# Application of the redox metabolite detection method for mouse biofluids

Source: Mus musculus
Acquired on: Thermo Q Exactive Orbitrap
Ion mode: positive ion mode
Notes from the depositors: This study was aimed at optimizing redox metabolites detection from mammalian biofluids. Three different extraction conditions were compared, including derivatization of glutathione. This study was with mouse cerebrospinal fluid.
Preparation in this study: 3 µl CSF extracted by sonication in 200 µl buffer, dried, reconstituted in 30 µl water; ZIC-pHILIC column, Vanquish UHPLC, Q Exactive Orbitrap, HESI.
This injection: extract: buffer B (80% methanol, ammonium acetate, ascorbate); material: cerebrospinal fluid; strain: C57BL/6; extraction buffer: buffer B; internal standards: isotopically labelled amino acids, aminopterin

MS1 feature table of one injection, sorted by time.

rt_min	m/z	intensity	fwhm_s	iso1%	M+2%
18.20	153.139	1.6e4	14	-	-
18.23	196.126	1.8e4	21	-	-
18.23	115.075	1.7e4	12	-	-
18.23	156.077	1.6e4	27	-	-
18.25	174.001	6.4e4	157	-	-
18.25	200.128	2.2e4	109	-	-
18.25	125.060	2.2e4	15	-	-
18.25	460.269	2.1e4	9	-	-
18.25	219.971	1.9e4	27	-	-
18.25	183.138	1.9e4	27	-	-
18.25	209.165	1.5e4	11	-	-
18.28	233.967	8.2e4	154	-	-
18.28	256.983	4.0e4	143	-	-
18.28	224.185	2.2e4	113	-	-
18.28	136.112	1.9e4	23	-	-
18.28	300.201	1.6e4	17	-	-
18.33	208.191	3.1e4	298	-	-
18.33	371.315	2.2e4	39	-	-
18.33	155.154	2.1e4	24	-	-
18.33	353.917	1.7e4	12	-	-
18.33	480.233	1.7e4	14	-	-
18.35	138.103	2.0e4	27	-	-
18.35	104.107	1.9e4	11	-	-
18.40	215.973	2.7e4	125	-	-
18.40	121.101	2.0e4	35	-	-
18.40	103.131	1.9e4	26	-	-
18.40	190.050	1.9e4	29	-	-
18.40	664.461	1.8e4	33	-	-
18.43	119.040	6.0e4	140	-	-
18.43	180.110	2.7e4	45	-	-
18.43	115.075	2.2e4	36	-	-
18.43	155.070	1.8e4	14	-	-
18.43	163.112	1.7e4	18	-	-
18.43	314.147	1.7e4	23	-	-
18.43	210.112	1.5e4	24	-	-
18.45	150.091	1.8e4	48	-	-
18.45	412.850	1.7e4	17	-	-
18.45	166.086	1.6e4	21	-	-
18.48	125.038	2.6e4	35	-	-
18.48	337.940	2.5e4	133	-	-
